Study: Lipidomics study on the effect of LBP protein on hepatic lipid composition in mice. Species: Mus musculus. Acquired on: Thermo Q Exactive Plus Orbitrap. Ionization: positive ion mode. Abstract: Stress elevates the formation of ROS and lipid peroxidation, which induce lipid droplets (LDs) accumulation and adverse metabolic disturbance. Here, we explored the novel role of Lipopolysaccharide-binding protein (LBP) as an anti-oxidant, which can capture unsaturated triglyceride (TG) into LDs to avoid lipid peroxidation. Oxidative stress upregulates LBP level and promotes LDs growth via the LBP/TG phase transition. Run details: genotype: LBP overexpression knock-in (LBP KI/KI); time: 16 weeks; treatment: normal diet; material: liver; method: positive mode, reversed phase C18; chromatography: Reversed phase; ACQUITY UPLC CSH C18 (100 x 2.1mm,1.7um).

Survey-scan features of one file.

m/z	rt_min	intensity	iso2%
263.2018	8.37	1.2e5	-
268.1999	8.37	1.0e5	-
872.5427	8.39	1.0e6	28
820.5291	8.39	9.8e5	42
841.6233	8.39	2.5e5	-
940.5308	8.39	2.2e5	-
866.5279	8.39	2.0e5	-
934.5129	8.39	1.9e5	-
482.4072	8.39	1.7e5	-
862.5126	8.39	1.6e5	-
902.5229	8.39	1.4e5	-
924.5059	8.39	1.3e5	-
228.1060	8.39	1.2e5	-
783.4906	8.39	1.2e5	-
247.1701	8.39	1.0e5	-
750.5106	8.41	9.1e5	-
790.5342	8.41	5.0e5	-
772.4927	8.41	1.4e5	-
570.4597	8.41	1.2e5	-
512.4179	8.41	8.5e4	-
218.1396	8.41	8.0e4	-
810.5325	8.44	6.3e5	-
904.5945	8.44	5.7e5	-
627.5382	8.44	3.9e5	-
832.5149	8.44	2.1e5	-
719.5746	8.44	2.0e5	-
887.5667	8.44	1.8e5	-
918.6093	8.44	1.3e5	-
496.4227	8.44	9.2e4	-
890.5792	8.46	1.3e6	17
613.5224	8.46	8.5e5	-
736.4925	8.46	8.4e5	-
895.5348	8.46	7.9e5	-
909.5505	8.46	3.6e5	-
917.5163	8.46	3.5e5	-
814.5418	8.46	1.8e5	-
931.5331	8.46	1.5e5	-
519.4108	8.46	1.4e5	-
413.2678	8.46	1.2e5	-
854.5708	8.48	3.3e5	-
758.4747	8.48	3.1e5	-
452.5209	8.48	2.4e5	-
786.5044	8.51	6.7e5	19
356.2901	8.51	1.2e5	-
288.9230	8.53	5.4e5	-
356.9107	8.53	1.3e5	-
600.5230	8.53	1.3e5	-
858.5938	8.53	1.1e5	-
424.8984	8.53	1.0e5	-
295.9577	8.53	9.4e4	-
278.8942	8.53	7.9e4	-
760.4915	8.55	1.0e6	-
782.4773	8.55	3.7e5	-
776.5262	8.55	3.6e5	-
916.5936	8.55	1.0e5	-
340.2947	8.55	7.8e4	-
794.5131	8.58	9.4e5	-
852.8044	8.58	5.4e5	-
824.7741	8.58	4.2e5	-
835.5870	8.58	2.6e5	-
796.5806	8.58	1.9e5	-
915.5238	8.58	1.8e5	-
898.4896	8.58	1.8e5	-
863.5176	8.58	1.8e5	-
839.5333	8.58	1.7e5	-
397.7558	8.58	1.6e5	-
856.4808	8.58	1.3e5	-
273.1342	8.58	8.2e4	-
864.5181	8.60	1.5e5	-
822.6029	8.60	1.3e5	-
399.3272	8.60	1.2e5	-
239.1651	8.60	1.0e5	-
323.2593	8.60	7.3e4	-
766.5380	8.62	1.5e6	-
526.4338	8.62	1.7e5	-
835.5318	8.62	1.2e5	-
271.1551	8.62	1.1e5	-
794.5730	8.65	1.4e6	-
964.5298	8.65	7.2e5	-
865.6210	8.65	6.4e5	-
353.2700	8.65	4.0e5	-
257.1757	8.65	2.6e5	-
825.5445	8.67	1.3e6	-
850.6104	8.67	9.2e5	-
1255.3362	8.67	9.0e5	-
422.7632	8.67	9.0e5	-
891.5273	8.67	8.5e5	-
913.5286	8.67	6.2e5	-
948.5023	8.67	5.6e5	-
867.5273	8.67	5.2e5	-
271.2277	8.67	5.0e5	-
207.3866	8.67	3.5e5	-
311.2592	8.67	3.0e5	-
1634.6186	8.69	1.7e6	-
784.5800	8.69	1.2e6	-
833.5353	8.69	7.0e5	-
207.1356	8.69	6.8e5	-
339.2907	8.69	5.6e5	-
207.1410	8.69	4.0e5	-
253.2171	8.69	2.9e5	-
